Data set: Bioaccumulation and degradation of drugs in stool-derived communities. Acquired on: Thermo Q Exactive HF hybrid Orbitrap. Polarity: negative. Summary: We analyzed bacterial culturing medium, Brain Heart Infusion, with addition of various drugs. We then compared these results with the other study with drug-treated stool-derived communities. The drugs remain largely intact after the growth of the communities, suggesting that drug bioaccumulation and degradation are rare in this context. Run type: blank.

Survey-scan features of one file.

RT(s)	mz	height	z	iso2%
137	94.916	5.7e4	-	-
137	273.017	5.4e4	-	-
137	118.040	4.0e4	-	-
137	248.960	2.8e4	-	-
137	251.021	6.7e4	-	-
137	209.004	5.9e4	-	-
137	412.003	4.9e4	-	-
137	255.026	3.7e4	-	-
137	159.102	3.6e4	-	-
137	122.032	3.3e4	-	-
137	151.039	3.3e4	-	-
137	175.981	3.2e4	-	-
138	276.102	1.7e5	-	-
138	135.970	1.4e5	-	-
138	422.032	1.3e5	-	-
138	549.958	1.2e5	1	-
138	333.987	9.2e4	-	-
138	207.107	8.9e4	-	-
138	352.049	6.4e4	-	-
138	335.984	6.3e4	-	-
138	138.987	4.8e4	-	-
138	239.015	4.6e4	-	-
138	355.020	4.0e4	-	-
138	109.010	2.7e4	-	-
138	161.045	2.5e4	-	-
138	224.999	2.5e4	-	-
138	275.906	2.5e4	-	-
138	333.018	2.4e4	-	-
138	113.323	2.3e4	-	-
138	132.954	2.3e4	-	-
138	156.066	2.2e4	-	-
138	283.021	2.2e4	-	-
138	197.963	1.0e5	-	-
138	90.987	9.4e4	-	-
138	353.038	9.4e4	-	-
138	226.978	8.7e4	-	-
138	499.975	6.4e4	-	-
138	127.001	6.3e4	-	-
138	130.992	5.8e4	-	-
138	292.076	5.5e4	-	-
138	208.973	4.8e4	-	-
138	119.016	3.8e4	-	-
138	196.947	3.7e4	-	-
138	204.993	3.3e4	-	-
138	149.007	3.1e4	-	-
138	150.001	3.1e4	-	-
138	210.931	3.0e4	-	-
138	449.025	2.9e4	-	-
138	236.968	2.4e4	-	-
138	308.864	5.2e4	-	-
138	137.986	4.1e4	-	-
138	438.006	3.7e4	-	-
138	335.034	2.9e4	-	-
138	68.013	2.9e4	-	-
138	269.006	2.6e4	-	-
138	357.839	2.2e4	-	-
139	196.921	3.4e4	-	-
139	137.035	3.3e4	-	-
139	296.919	2.3e4	-	-
139	199.887	7.0e4	-	-
139	454.829	4.6e4	-	-
139	124.885	4.0e4	-	-
139	414.768	4.0e4	-	-
139	406.828	3.8e4	-	-
139	342.877	3.6e4	-	-
139	129.975	3.1e4	-	-
139	173.118	3.0e4	-	-
139	472.834	2.9e4	-	-
139	91.006	2.5e4	-	-
139	439.792	2.2e4	-	-
140	112.964	2.1e5	-	-
140	207.918	1.4e5	-	-
140	424.797	1.0e5	-	-
140	190.978	6.9e4	-	-
140	91.020	6.5e4	-	-
140	160.806	6.5e4	-	-
140	146.972	4.6e4	-	-
140	61.997	4.5e4	-	-
140	241.911	4.3e4	-	-
140	403.831	3.1e4	-	-
140	164.956	2.2e4	-	-
140	503.763	2.1e4	-	-
140	90.987	7.7e4	-	-
140	334.864	6.3e4	-	-
140	492.732	4.2e4	-	-
140	586.691	3.9e4	-	-
140	155.896	2.3e4	-	-
140	267.848	2.0e4	-	-
140	159.007	4.5e4	-	-
140	554.754	4.2e4	-	-
140	328.812	3.6e4	-	-
140	335.862	3.5e4	-	-
140	383.878	2.7e4	-	-
140	256.921	2.6e4	-	-
140	457.761	2.1e4	-	-
141	408.823	2.1e5	-	-
141	197.889	2.0e5	-	-
141	378.810	1.7e5	1	-
141	307.856	1.3e5	-	-
141	332.805	9.5e4	-	-
141	320.886	6.7e4	-	-
141	386.872	5.7e4	-	-
141	281.950	2.8e4	-	-
141	357.826	2.3e4	-	-
141	326.830	1.4e5	-	-
141	502.761	1.3e5	-	-
141	190.975	6.9e4	-	-
141	103.919	6.5e4	-	-
141	456.755	4.1e4	-	-
141	139.872	2.5e4	-	-
141	394.818	2.4e4	-	-
141	196.885	2.0e4	-	-
141	374.817	5.8e4	-	-
141	239.066	5.3e4	-	-
141	249.095	4.9e4	-	-
141	134.914	4.5e4	-	-
141	152.904	3.0e4	-	-
141	125.872	2.8e4	-	-
141	508.709	2.8e4	-	-
141	348.818	2.7e4	-	-
141	91.007	2.6e4	-	-
141	183.848	2.5e4	-	-
141	189.905	2.5e4	-	-
141	388.766	2.4e4	-	-
141	324.835	2.4e4	-	-
142	364.872	5.6e4	-	-
142	190.917	3.5e4	-	-
142	168.886	3.1e4	-	-
142	219.008	3.1e4	-	-
142	179.902	2.7e4	-	-
142	165.019	2.7e4	-	-
142	225.897	2.5e4	-	-
142	358.847	1.5e5	-	-
142	385.845	9.2e4	-	-
142	262.854	6.3e4	-	-
142	163.928	4.9e4	-	-
142	328.827	4.5e4	-	-
142	379.781	2.9e4	-	-
142	112.648	2.4e4	-	-
142	170.866	2.1e4	-	-
142	155.071	2.1e4	-	-
142	387.843	2.0e5	-	-
142	191.932	1.3e5	-	-
142	342.824	8.0e4	-	-
142	176.998	7.5e4	-	-
142	476.738	6.7e4	-	-
142	518.738	5.3e4	-	-
142	484.771	5.0e4	-	-
142	143.938	3.0e4	-	-
142	141.055	2.0e4	-	-
143	144.943	1.9e5	-	-
143	482.790	1.1e5	1	-
143	190.881	7.4e4	-	-
143	417.805	6.7e4	-	-
143	122.975	5.8e4	-	-
143	192.932	5.7e4	-	-
143	311.169	4.7e4	-	-
143	472.761	3.7e4	-	-
143	90.999	3.5e4	-	-
143	325.184	3.3e4	-	-
143	160.881	3.1e4	-	-
143	264.851	3.0e4	-	-
143	105.935	2.5e4	-	-
143	236.999	2.4e4	-	-
143	319.039	2.2e4	-	-
143	164.035	2.1e4	-	-
143	384.846	2.2e5	-	-
143	123.901	1.7e5	-	-
143	94.980	1.3e5	-	-
143	140.985	1.2e5	-	-
143	408.785	5.3e4	-	-
143	467.787	4.5e4	-	-
143	567.713	3.1e4	-	-
143	204.992	2.8e4	-	-
143	223.798	2.6e4	-	-
143	418.814	1.7e5	1	-
143	368.831	3.5e4	-	-
143	235.954	3.3e4	-	-
143	375.816	3.1e4	-	-
144	98.906	7.6e4	-	-
144	191.928	6.6e4	-	-
144	125.899	5.7e4	-	-
144	89.940	4.0e4	-	-
144	416.817	2.8e4	-	-
144	96.710	2.1e4	-	-
144	196.894	1.7e5	-	-
144	87.924	1.1e5	-	-
144	338.841	1.0e5	-	-
144	367.863	9.5e4	-	-
144	190.879	8.0e4	-	-
144	210.969	7.8e4	-	-
144	385.833	6.6e4	-	-
144	138.859	5.9e4	-	-
144	190.977	5.6e4	-	-
144	242.900	4.7e4	-	-
144	188.912	4.0e4	-	-
144	277.184	3.5e4	-	-
144	283.893	3.1e4	-	-
144	111.007	2.6e4	-	-
144	392.836	2.3e4	-	-
144	272.883	2.2e5	-	-
144	389.811	7.1e4	-	-
144	232.925	6.8e4	-	-
144	488.767	5.8e4	-	-
144	242.907	5.2e4	-	-
144	404.846	5.1e4	-	-
144	387.870	4.8e4	-	-
144	285.000	3.6e4	-	-
144	190.938	3.2e4	-	-
144	210.884	3.2e4	-	-
144	356.852	2.3e4	-	-
144	353.025	2.2e4	-	-
145	349.867	1.7e5	1	-
145	337.844	7.0e4	-	-
145	187.928	4.8e4	-	-
145	273.883	3.9e4	-	-
145	381.839	3.3e4	-	-
145	474.761	3.0e4	-	-
145	256.920	3.0e4	-	-
145	420.813	3.0e4	-	-
145	168.836	1.6e5	-	-
145	174.828	6.4e4	-	-
145	281.854	6.2e4	-	-
145	321.904	6.0e4	-	-
145	366.857	4.4e4	-	-
145	155.874	2.7e4	-	-
145	197.852	2.3e4	-	-
146	170.833	2.3e5	-	-
146	265.851	2.3e5	-	-
146	219.845	1.9e5	-	-
146	172.830	1.3e5	-	-
146	221.842	1.2e5	-	-
146	484.790	7.0e4	-	-
146	347.833	6.8e4	-	-
146	309.892	5.2e4	-	-
146	362.876	4.6e4	-	-
146	162.982	4.2e4	-	-
146	351.828	4.2e4	-	-
146	269.845	3.8e4	-	-
146	362.780	3.4e4	-	-
146	249.881	3.2e4	-	-
146	434.808	3.1e4	-	-
146	335.903	3.0e4	-	-
146	186.933	1.8e5	-	-
146	142.981	1.8e5	-	-
146	267.848	1.6e5	-	-
146	279.857	1.5e5	-	-
146	259.816	1.4e5	-	-
146	319.827	1.2e5	-	-
146	202.997	6.2e4	-	-
146	261.892	5.3e4	-	-
146	281.026	5.2e4	-	-
146	259.909	4.7e4	-	-
146	357.881	4.3e4	-	-
146	252.994	1.2e5	-	-
146	142.943	8.7e4	-	-
146	331.933	8.5e4	-	-
146	349.830	8.2e4	-	-
146	196.877	7.5e4	-	-
146	422.791	6.9e4	-	-
146	103.003	6.6e4	-	-
146	92.995	6.5e4	-	-
146	256.888	5.5e4	-	-
146	235.908	5.5e4	-	-
146	98.954	4.2e4	-	-
146	213.904	4.0e4	-	-
146	188.998	3.8e4	-	-
146	203.937	3.5e4	-	-
146	263.035	2.9e4	-	-
146	207.906	2.7e4	-	-
147	206.906	2.2e5	-	-
147	157.931	1.5e5	-	-
147	229.874	1.5e5	-	-
147	291.996	1.3e5	-	-
147	267.010	1.2e5	-	-
147	370.012	1.2e5	-	-
147	301.018	1.0e5	-	-
147	348.860	9.0e4	-	-
147	224.081	8.4e4	-	-
147	143.915	7.6e4	-	-
147	306.020	7.2e4	-	-
147	239.016	7.0e4	-	-
147	211.885	5.4e4	-	-
147	300.029	5.4e4	-	-
147	145.930	5.3e4	-	-
147	248.922	5.1e4	-	-
147	192.900	4.2e4	-	-
147	90.027	3.4e4	-	-
147	313.838	3.4e4	-	-
147	112.648	3.4e4	-	-
147	283.005	3.3e4	-	-
147	149.007	2.9e4	-	-
147	223.839	2.7e4	-	-
147	156.093	2.2e5	-	-
147	112.964	1.6e5	-	-
147	185.947	1.4e5	-	-
147	143.951	7.8e4	-	-
147	172.910	6.3e4	-	-
147	397.005	5.9e4	-	-
147	315.938	5.5e4	-	-
147	221.903	4.7e4	-	-
147	297.021	4.0e4	-	-
147	250.145	3.9e4	-	-
147	113.060	3.5e4	-	-
148	235.003	1.6e5	-	-
148	337.887	9.8e4	-	-
148	249.019	9.7e4	-	-
148	236.953	8.3e4	-	-
148	175.908	6.8e4	-	-
148	159.892	5.4e4	-	-
148	85.946	5.0e4	-	-
148	291.896	4.3e4	-	-
148	201.957	4.2e4	-	-
148	370.813	4.1e4	-	-
148	189.945	3.7e4	-	-
148	78.958	3.6e4	-	-
148	118.992	3.5e4	-	-
148	199.851	2.0e5	-	-
148	178.903	1.6e5	-	-
148	202.929	1.5e5	-	-
148	271.897	1.0e5	-	-
148	311.834	8.7e4	-	-
148	132.899	8.6e4	-	-
148	176.895	6.5e4	-	-
148	292.865	4.6e4	-	-
148	394.756	4.5e4	-	-
148	92.928	4.1e4	-	-
148	281.950	3.4e4	-	-
148	201.859	3.3e4	-	-
149	142.981	2.3e5	-	-
149	135.894	1.8e5	-	-
149	200.859	1.8e5	-	-
149	217.854	1.8e5	-	-
149	277.828	1.4e5	-	-
149	275.880	1.3e5	-	-
149	128.928	1.2e5	-	-
149	307.897	1.1e5	-	-
149	218.853	8.0e4	-	-
149	214.859	7.8e4	-	-
149	340.796	7.8e4	-	-
149	244.849	7.1e4	-	-
149	153.868	6.4e4	-	-
149	171.946	6.4e4	-	-
149	249.942	6.0e4	-	-
149	361.816	5.3e4	-	-
149	161.913	5.2e4	-	-
149	97.930	5.0e4	-	-
149	200.851	4.9e4	-	-
149	137.891	4.5e4	-	-
149	159.939	4.5e4	-	-
149	158.939	4.3e4	-	-
149	252.911	4.1e4	-	-
149	338.795	4.0e4	-	-
149	290.854	3.8e4	-	-
149	453.859	3.6e4	-	-
149	338.859	1.3e5	-	-
149	224.908	1.0e5	-	-
149	333.896	9.9e4	-	-
149	133.923	7.0e4	-	-
149	277.877	6.5e4	-	-
149	257.857	6.0e4	-	-
149	506.773	5.5e4	-	-
149	342.855	5.2e4	-	-
149	292.836	4.2e4	-	-
149	283.913	3.7e4	-	-
149	175.887	2.9e4	-	-
149	90.933	1.2e5	-	-
149	160.935	1.1e5	-	-
149	317.881	9.0e4	-	-
149	169.834	5.1e4	-	-
149	340.859	4.9e4	-	-
149	148.938	4.5e4	-	-
149	168.980	4.4e4	-	-
149	191.013	4.0e4	-	-
149	129.038	3.9e4	-	-
149	221.914	3.6e4	-	-
149	104.929	3.5e4	-	-
149	220.960	3.2e4	-	-
150	119.034	2.2e5	-	-
150	275.888	2.0e5	-	-
150	191.019	1.4e5	-	-
150	260.916	1.4e5	-	-
150	238.870	1.2e5	-	-
150	210.931	5.9e4	-	-
150	89.925	5.4e4	-	-
150	84.938	4.8e4	-	-
150	265.014	4.3e4	-	-
150	188.912	4.2e4	-	-
150	417.855	3.9e4	-	-
150	218.992	3.5e4	-	-
150	183.082	3.4e4	-	-
150	278.930	2.9e4	-	-
150	219.963	2.7e4	-	-
150	240.871	2.1e5	-	-
150	336.891	1.7e5	-	-
150	403.879	1.7e5	-	-
150	148.918	1.4e5	-	-
150	174.956	1.4e5	-	-
150	144.977	1.2e5	-	-
150	239.871	8.2e4	-	-
